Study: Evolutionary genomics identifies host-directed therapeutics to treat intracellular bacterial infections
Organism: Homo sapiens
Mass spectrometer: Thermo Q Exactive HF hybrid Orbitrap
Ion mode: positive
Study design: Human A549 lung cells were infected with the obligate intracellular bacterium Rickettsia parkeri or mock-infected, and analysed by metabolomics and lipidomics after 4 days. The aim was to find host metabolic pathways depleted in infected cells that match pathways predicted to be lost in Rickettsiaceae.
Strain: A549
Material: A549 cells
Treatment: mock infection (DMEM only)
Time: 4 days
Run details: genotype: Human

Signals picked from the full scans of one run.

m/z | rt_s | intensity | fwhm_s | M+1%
130.0975 | 343 | 9.7e5 | 6 | 7
734.4964 | 343 | 4.2e5 | 6 | 45
60.0576 | 343 | 3.4e5 | 28 | -
452.2768 | 343 | 2.4e5 | 5 | -
482.3242 | 344 | 1.1e6 | 2 | 22
137.1414 | 344 | 5.3e5 | 6 | -
84.0808 | 344 | 1.3e6 | 3 | 6
185.1648 | 344 | 8.1e5 | 6 | 13
86.0964 | 344 | 6.3e5 | 27 | -
135.1288 | 344 | 3.9e5 | 6 | -
487.3521 | 344 | 3.2e5 | 2 | -
100.0757 | 345 | 2.4e6 | 9 | -
61.0398 | 345 | 1.3e6 | 2 | -
812.5431 | 345 | 6.3e5 | 3 | 54
480.3083 | 345 | 5.4e5 | 2 | 22
403.2547 | 345 | 4.8e5 | 2 | -
430.2657 | 345 | 3.9e5 | 3 | 29
83.0604 | 345 | 1.3e6 | 4 | -
405.9678 | 345 | 4.5e5 | 4 | 13
214.1013 | 346 | 4.1e5 | 18 | -
74.0964 | 346 | 2.2e6 | 6 | -
814.5577 | 347 | 3.0e5 | 4 | 53
241.2035 | 347 | 4.9e5 | 2 | 37
444.2813 | 347 | 2.7e5 | 3 | -
134.1175 | 347 | 1.1e6 | 5 | 7
118.0862 | 347 | 1.0e6 | 11 | -
290.1708 | 348 | 2.4e6 | 3 | 13
788.5432 | 348 | 1.4e6 | 4 | 51
454.2928 | 348 | 6.3e5 | 3 | 16
313.1545 | 348 | 1.4e6 | 4 | 18
173.1284 | 348 | 3.5e5 | 6 | -
116.1070 | 348 | 3.2e5 | 7 | -
389.2392 | 349 | 1.4e6 | 3 | 17
512.3345 | 349 | 3.3e5 | 4 | 33
498.3554 | 349 | 2.7e5 | 5 | 31
305.1164 | 349 | 2.3e5 | 8 | -
760.5120 | 349 | 5.4e5 | 3 | 53
629.5502 | 349 | 3.0e5 | 3 | 44
77.0390 | 349 | 2.5e5 | 6 | -
345.2131 | 349 | 6.0e5 | 5 | 18
440.3134 | 349 | 4.5e5 | 3 | 24
627.5343 | 349 | 2.5e5 | 3 | 46
298.1145 | 350 | 1.7e6 | 6 | 12
146.0270 | 350 | 1.4e6 | 31 | -
90.0913 | 350 | 1.3e6 | 2 | 6
152.0567 | 350 | 8.0e5 | 5 | -
703.5746 | 350 | 7.8e5 | 6 | 42
402.2325 | 350 | 2.6e5 | 6 | 24
83.0604 | 350 | 1.3e6 | 3 | -
114.0662 | 350 | 9.1e5 | 5 | -
344.2542 | 350 | 7.9e5 | 6 | 16
734.4965 | 350 | 7.6e5 | 3 | 50
228.1707 | 350 | 3.0e5 | 5 | 23
103.0614 | 350 | 2.7e5 | 4 | -
60.0576 | 351 | 2.7e5 | 5 | -
274.1760 | 351 | 2.5e6 | 5 | 14
878.5748 | 351 | 6.0e5 | 3 | 46
346.1972 | 351 | 4.2e5 | 3 | -
358.2071 | 351 | 3.6e5 | 8 | 19
148.0426 | 351 | 2.9e5 | 14 | -
876.5595 | 351 | 2.4e5 | 3 | 50
880.5898 | 352 | 6.7e5 | 3 | 47
262.1106 | 352 | 4.0e5 | 7 | -
337.1424 | 352 | 4.0e5 | 8 | 14
317.1818 | 352 | 3.4e5 | 4 | -
332.1813 | 352 | 2.6e5 | 4 | -
615.2881 | 352 | 2.6e5 | 3 | 34
324.1554 | 352 | 2.5e5 | 4 | 21
100.0757 | 352 | 2.2e6 | 1 | -
83.0604 | 352 | 1.1e6 | 2 | -
112.0505 | 352 | 7.2e5 | 6 | -
80.0495 | 352 | 4.8e5 | 4 | -
506.2610 | 352 | 4.3e5 | 3 | 30
352.1654 | 352 | 2.6e5 | 5 | 18
102.0914 | 352 | 5.3e5 | 13 | -
60.0446 | 353 | 8.2e5 | 21 | -
88.0757 | 353 | 6.7e5 | 5 | -
77.0390 | 353 | 2.5e5 | 2 | -
104.1070 | 353 | 2.1e6 | 14 | -
191.1026 | 353 | 1.3e6 | 5 | 9
240.1018 | 353 | 6.5e5 | 8 | -
100.0757 | 354 | 2.3e6 | 4 | -
75.0634 | 354 | 5.7e5 | 6 | -
852.5595 | 354 | 4.9e5 | 2 | 48
304.1866 | 354 | 2.9e5 | 6 | -
854.5741 | 354 | 2.5e5 | 2 | 41
314.1807 | 355 | 5.4e5 | 8 | 14
61.0398 | 355 | 1.5e6 | 5 | -
83.0604 | 355 | 1.2e6 | 5 | -
114.0914 | 355 | 6.7e5 | 10 | -
90.0550 | 355 | 3.8e5 | 5 | -
60.0576 | 355 | 3.7e5 | 3 | -
206.1174 | 355 | 2.8e5 | 7 | -
123.1207 | 355 | 2.6e5 | 8 | -
102.0550 | 356 | 7.8e5 | 6 | -
130.0499 | 356 | 4.8e5 | 6 | -
113.0709 | 356 | 2.5e5 | 5 | -
89.0709 | 357 | 4.2e5 | 2 | -
112.1121 | 358 | 1.5e6 | 3 | -
88.0869 | 358 | 1.5e6 | 2 | -
275.1600 | 358 | 7.5e5 | 7 | -
60.0576 | 358 | 3.3e5 | 2 | -
102.1278 | 358 | 1.8e6 | 3 | -
88.0757 | 358 | 7.4e5 | 6 | -
246.1448 | 358 | 6.2e5 | 8 | 10
272.1603 | 358 | 4.7e5 | 6 | 12
433.2115 | 358 | 4.0e5 | 3 | 17
235.1188 | 358 | 3.7e5 | 5 | -
598.2962 | 358 | 2.6e5 | 3 | 78
100.0757 | 360 | 2.3e6 | 4 | -
112.1121 | 360 | 1.4e6 | 26 | -
133.0430 | 360 | 3.1e5 | 4 | -
196.1590 | 360 | 2.4e5 | 44 | -
74.0965 | 361 | 2.0e6 | 7 | -
60.0576 | 361 | 3.2e5 | 3 | -
88.0870 | 361 | 2.2e6 | 5 | 4
84.0444 | 361 | 7.9e5 | 6 | 10
205.1183 | 362 | 1.2e6 | 5 | 7
83.0604 | 362 | 1.1e6 | 5 | -
112.0506 | 362 | 8.2e5 | 14 | -
318.1812 | 362 | 6.8e5 | 4 | 18
276.1555 | 362 | 3.2e5 | 5 | -
331.1976 | 362 | 2.6e5 | 7 | -
61.0399 | 362 | 1.2e6 | 2 | -
184.0968 | 362 | 3.0e5 | 10 | -
196.1802 | 362 | 2.3e5 | 21 | -
88.0757 | 363 | 8.5e5 | 17 | -
444.2452 | 363 | 3.3e5 | 4 | 22
61.2955 | 363 | 2.8e5 | 5 | -
100.0757 | 363 | 2.3e6 | 8 | -
116.0706 | 363 | 6.8e5 | 12 | -
149.0233 | 363 | 4.4e5 | 93 | -
196.1611 | 363 | 2.7e5 | 12 | -
74.0965 | 364 | 2.1e6 | 7 | -
61.0398 | 364 | 1.4e6 | 6 | -
60.0576 | 364 | 3.1e5 | 3 | -
314.0916 | 364 | 8.7e5 | 10 | 10
114.0914 | 365 | 7.0e5 | 43 | -
72.0808 | 365 | 4.9e5 | 19 | -
235.1287 | 365 | 3.4e5 | 4 | -
60.0576 | 366 | 3.6e5 | 3 | -
122.0812 | 366 | 3.0e5 | 20 | -
214.1006 | 366 | 3.5e5 | 9 | -
265.1546 | 367 | 1.0e6 | 7 | 18
274.1760 | 367 | 9.4e5 | 5 | 11
246.1448 | 367 | 8.1e5 | 5 | -
172.9563 | 367 | 6.1e5 | 18 | -
260.1604 | 367 | 5.8e5 | 5 | 13
214.1016 | 368 | 3.9e5 | 7 | -
377.1455 | 368 | 2.9e5 | 12 | 20
77.0390 | 368 | 2.6e5 | 9 | -
104.1070 | 369 | 9.9e5 | 16 | -
74.0964 | 369 | 1.8e6 | 15 | -
358.1720 | 369 | 1.5e6 | 3 | -
147.0765 | 369 | 5.5e5 | 6 | -
150.1125 | 369 | 2.6e5 | 16 | -
221.1697 | 370 | 2.0e6 | 2 | -
137.0602 | 370 | 1.3e6 | 2 | -
60.0639 | 370 | 9.8e5 | 9 | -
313.1255 | 370 | 8.7e5 | 4 | -
441.3320 | 370 | 5.3e5 | 2 | -
123.1169 | 370 | 3.6e5 | 2 | -
302.1960 | 370 | 2.6e5 | 2 | -
137.5229 | 370 | 6.6e5 | 3 | -
369.0126 | 370 | 3.5e5 | 13 | -
400.0104 | 370 | 3.3e5 | 8 | -
317.1818 | 370 | 3.2e5 | 8 | -
100.0757 | 371 | 2.3e6 | 11 | 8
514.2869 | 371 | 2.2e6 | 2 | 32
137.0616 | 371 | 2.1e6 | 3 | -
137.0804 | 371 | 1.8e6 | 5 | -
102.1277 | 371 | 1.6e6 | 36 | -
137.0824 | 371 | 1.4e6 | 2 | -
133.0759 | 371 | 3.5e5 | 4 | -
110.0600 | 371 | 2.8e5 | 4 | -
318.1811 | 371 | 1.0e6 | 4 | -
443.2498 | 371 | 4.9e5 | 3 | -
140.0786 | 371 | 2.3e5 | 3 | -
136.6210 | 372 | 6.3e5 | 6 | -
547.2511 | 372 | 6.0e5 | 3 | -
106.0289 | 372 | 4.1e5 | 6 | -
93.0574 | 372 | 1.2e6 | 6 | -
94.0651 | 373 | 2.4e6 | 6 | -
92.0497 | 373 | 4.9e5 | 6 | -
246.1270 | 373 | 4.5e5 | 3 | -
141.0866 | 373 | 4.2e5 | 6 | -
243.1828 | 373 | 1.4e6 | 2 | 45
116.0818 | 373 | 3.6e5 | 4 | -
78.0342 | 373 | 3.1e5 | 6 | -
180.1594 | 374 | 3.1e5 | 90 | -
135.1015 | 374 | 2.8e5 | 8 | -
120.1018 | 374 | 1.4e6 | 6 | -
179.1178 | 374 | 3.5e5 | 6 | -
199.1567 | 374 | 2.0e6 | 2 | 18
137.0609 | 374 | 1.4e6 | 3 | -
173.1398 | 375 | 3.3e5 | 3 | -
212.0740 | 376 | 2.5e5 | 30 | -
61.0528 | 376 | 1.0e6 | 5 | -
350.2072 | 378 | 5.8e5 | 3 | -
199.1807 | 378 | 2.5e5 | 29 | -
